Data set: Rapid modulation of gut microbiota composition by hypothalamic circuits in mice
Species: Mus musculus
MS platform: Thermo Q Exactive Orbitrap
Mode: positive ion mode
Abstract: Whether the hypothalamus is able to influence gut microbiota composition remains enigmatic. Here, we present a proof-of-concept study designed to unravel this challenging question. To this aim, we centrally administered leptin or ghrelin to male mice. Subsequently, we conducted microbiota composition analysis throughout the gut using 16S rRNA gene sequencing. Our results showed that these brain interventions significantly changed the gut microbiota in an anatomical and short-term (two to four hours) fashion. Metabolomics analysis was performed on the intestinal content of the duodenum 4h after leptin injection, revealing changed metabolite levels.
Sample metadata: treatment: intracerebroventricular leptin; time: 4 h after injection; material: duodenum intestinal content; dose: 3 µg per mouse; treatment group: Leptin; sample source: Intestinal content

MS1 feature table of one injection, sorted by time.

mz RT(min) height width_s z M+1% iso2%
113.0709 10.35 1.3e5 13 - - -
105.0697 10.35 1.3e5 22 - - -
79.9897 10.41 1.3e6 16 - - -
67.0418 10.41 8.2e5 19 - - -
106.0862 10.41 2.9e5 19 - - -
171.1492 10.41 2.6e5 32 - - -
234.1485 10.41 2.2e5 29 - - -
83.0406 10.41 2.2e5 54 - - -
82.0525 10.41 1.4e5 29 - - -
81.0643 10.41 7.9e4 54 - - -
184.0940 10.46 9.7e5 16 - - -
79.0291 10.46 8.0e5 122 - - -
83.0628 10.46 7.2e5 35 - - -
94.0526 10.46 6.4e5 585 - - -
144.0655 10.46 4.4e5 22 - - -
60.0809 10.46 3.9e5 19 - - -
323.2171 10.46 3.5e5 9 - - -
160.1334 10.46 3.2e5 19 - - -
85.0279 10.46 2.9e5 16 - - -
126.0340 10.46 2.6e5 19 - - -
100.1117 10.46 2.0e5 19 - - -
124.0587 10.46 1.5e5 51 - - -
154.0860 10.46 1.2e5 25 - - -
92.0028 10.46 1.2e5 22 - - -
151.0579 10.46 1.1e5 45 - - -
92.0369 10.46 1.1e5 38 - - -
142.1101 10.46 9.9e4 32 - - -
108.0574 10.46 9.1e4 32 - - -
97.0396 10.46 8.9e4 16 - - -
85.0256 10.46 8.5e4 22 - - -
267.1335 10.51 9.9e5 13 - - -
368.0941 10.51 9.6e5 13 - - -
616.3289 10.51 3.0e5 16 - - -
134.0812 10.51 2.9e5 22 - - -
155.1180 10.51 1.3e5 32 - - -
152.0649 10.51 1.2e5 35 - - -
203.1388 10.56 1.3e6 13 - - -
130.1590 10.56 1.2e6 115 1 14 -
146.0813 10.56 1.1e6 19 - - -
162.1275 10.56 6.3e5 19 - - -
357.2490 10.56 5.4e5 13 - - -
162.0946 10.56 5.3e5 19 - - -
66.0340 10.56 3.1e5 251 - - -
83.0806 10.56 2.7e5 41 - - -
317.1811 10.56 2.7e5 16 - - -
162.1492 10.56 2.5e5 22 - - -
432.2443 10.56 2.3e5 35 - - -
331.1967 10.56 2.2e5 16 - - -
155.0686 10.56 1.8e5 25 - - -
318.1654 10.56 1.7e5 22 - - -
303.1661 10.62 7.7e5 13 - - -
276.1550 10.62 5.5e5 16 - - -
81.0422 10.62 1.8e5 32 - - -
202.0664 10.72 6.3e5 13 - - -
284.0294 10.72 2.5e5 13 - - -
79.9945 10.72 1.4e5 13 - - -
374.8083 10.78 1.5e6 13 - - -
187.1076 10.78 8.5e5 13 - - -
458.7698 10.78 6.8e5 13 - - -
542.7308 10.78 5.4e5 13 - - -
376.8064 10.78 4.2e5 13 - - -
112.8957 10.78 2.8e5 16 - - -
146.1652 10.78 2.4e5 29 - - -
63.0572 10.78 2.1e5 16 - - -
121.0162 10.78 1.7e5 13 - - -
139.9147 10.78 1.3e5 16 - - -
132.1132 10.78 4.6e4 16 - - -
79.9917 10.83 1.1e6 16 - - -
156.0422 10.83 7.1e5 19 - - -
79.9704 10.83 3.4e5 13 - - -
79.9937 10.83 3.0e5 13 - - -
118.0826 10.83 2.2e5 39 - - -
190.9119 10.83 1.7e5 13 - - -
106.9506 10.83 1.3e5 16 - - -
130.1226 10.83 1.3e5 32 - - -
133.1076 10.83 1.3e5 39 - - -
128.1070 10.83 1.1e5 32 - - -
189.0521 10.83 8.9e4 22 - - -
67.0418 10.94 6.3e5 71 - - -
103.0865 10.94 3.8e5 13 - - -
132.0966 10.94 3.7e5 48 - - -
126.0323 10.94 3.3e5 10 - - -
150.0761 10.94 3.2e5 19 - - -
140.0817 10.94 1.3e5 23 - - -
139.0946 10.94 8.6e4 19 - - -
156.1384 10.94 8.6e4 23 - - -
190.0896 10.94 5.1e4 16 - - -
198.0873 10.99 1.4e6 10 - - -
188.1029 10.99 5.9e5 13 - - -
310.1758 10.99 5.7e5 16 - - -
121.0648 10.99 5.6e5 19 - - -
86.0600 10.99 5.2e5 51 - - -
147.0763 10.99 4.3e5 19 - - -
157.0971 10.99 4.2e5 13 - - -
284.1601 10.99 2.5e5 13 - - -
132.0978 10.99 2.3e5 26 - - -
129.0659 10.99 2.1e5 13 - - -
160.0757 10.99 1.9e5 23 - - -
158.0680 10.99 1.5e5 35 - - -
118.0650 10.99 1.3e5 58 - - -
172.1331 10.99 1.3e5 23 - - -
418.2290 10.99 1.0e5 16 - - -
154.0861 10.99 9.8e4 19 - - -
115.0866 10.99 8.5e4 32 - - -
168.0930 10.99 8.4e4 19 - - -
156.1018 10.99 6.7e4 16 - - -
112.0757 10.99 6.6e4 16 - - -
117.0771 10.99 5.7e4 16 - - -
90.0913 11.05 1.5e6 58 - - -
70.0652 11.05 7.0e5 26 - - -
157.1084 11.05 2.1e5 16 - - -
172.0967 11.05 1.8e5 19 - - -
81.0472 11.05 1.6e5 26 - - -
423.1900 11.05 1.6e5 16 - - -
116.0749 11.05 1.6e5 42 - - -
166.0933 11.05 1.3e5 16 - - -
206.1174 11.05 1.2e5 23 - - -
220.1178 11.05 7.4e4 13 - - -
353.3241 11.05 5.8e4 23 - - -
101.0709 11.05 5.0e4 16 - - -
162.0760 11.10 1.3e6 16 - - -
215.0695 11.10 1.0e6 13 - - -
245.1857 11.10 9.9e5 13 - - -
402.2342 11.10 7.5e5 10 - - -
203.1390 11.10 6.0e5 45 - - -
117.0658 11.10 5.1e5 19 - - -
213.1233 11.10 4.7e5 19 - - -
432.2450 11.10 3.7e5 16 - - -
347.1920 11.10 3.2e5 16 - - -
268.1037 11.10 1.5e5 408 - - -
782.5678 11.10 1.5e5 13 - - -
368.2287 11.10 1.5e5 13 - - -
81.0423 11.10 1.4e5 19 - - -
204.1230 11.10 1.4e5 32 - - -
114.0550 11.10 1.2e5 19 - - -
160.1333 11.10 1.2e5 23 - - -
197.0008 11.10 7.3e4 16 - - -
184.0731 11.10 5.5e4 23 - - -
90.0776 11.15 1.4e6 10 - - -
90.0591 11.15 1.4e6 10 - - -
133.0317 11.15 9.3e5 48 - - -
329.1815 11.15 5.3e5 10 - - -
333.1764 11.15 5.0e5 10 - - -
90.0602 11.15 4.3e5 16 - - -
90.0607 11.15 4.0e5 16 - - -
129.1045 11.15 3.8e5 42 - - -
758.5676 11.15 3.5e5 22 1 42 -
107.0655 11.15 3.1e5 16 - - -
786.5994 11.15 2.0e5 26 1 51 -
90.0316 11.21 1.1e6 19 - - -
90.0513 11.21 1.0e6 19 - - -
152.0540 11.21 5.1e5 51 - - -
239.1025 11.21 4.8e5 10 - - -
111.0440 11.21 3.3e5 35 - - -
111.0916 11.21 2.8e5 26 - - -
124.0726 11.21 2.4e5 35 - - -
93.0587 11.21 2.0e5 19 - - -
243.1701 11.21 2.0e5 22 - - -
688.1550 11.21 2.0e5 19 - - -
195.1225 11.21 1.6e5 32 - - -
192.1018 11.21 1.6e5 22 - - -
125.0710 11.21 1.6e5 35 - - -
106.0524 11.21 1.4e5 32 - - -
112.0505 11.21 1.3e5 45 - - -
89.1154 11.21 8.8e4 64 - - -
170.0325 11.26 1.4e6 16 - - -
132.0864 11.26 1.4e6 9 - - -
87.0786 11.26 1.1e6 13 - - -
87.0441 11.26 7.0e5 45 - - -
131.0490 11.26 1.8e5 19 - - -
104.0528 11.26 1.7e5 26 - - -
117.0676 11.26 1.4e5 19 - - -
75.0567 11.26 1.4e5 16 - - -
285.1277 11.31 7.9e5 13 - - -
115.0503 11.31 3.7e5 13 - - -
138.0487 11.31 2.8e5 86 - - -
87.0553 11.31 2.0e5 19 - - -
92.0020 11.31 1.4e5 16 - - -
68.0496 11.31 8.2e4 38 - - -
136.0478 11.37 8.1e5 22 - - -
175.1071 11.37 5.8e5 16 - - -
132.1078 11.37 2.9e5 32 - - -
144.0807 11.37 1.7e5 80 - - -
103.0542 11.37 1.4e5 35 - - -
233.1494 11.37 1.3e5 42 - - -
101.0597 11.37 1.1e5 67 - - -
132.0661 11.42 1.5e6 29 - - -
112.0228 11.42 1.3e6 13 - - -
205.1181 11.42 4.8e5 10 - - -
182.9851 11.42 4.3e5 35 - - -
122.0704 11.42 4.1e5 29 - - -
245.1353 11.42 3.0e5 19 - - -
114.0551 11.42 1.3e5 22 - - -
521.5118 11.42 1.2e5 16 - - -
78.0672 11.42 7.7e4 13 - - -
85.0671 11.42 7.0e4 19 - - -
92.0164 11.47 7.7e5 13 - - -
115.0632 11.47 4.8e5 13 - - -
129.1047 11.47 3.4e5 19 - - -
132.0966 11.47 1.7e5 26 - - -
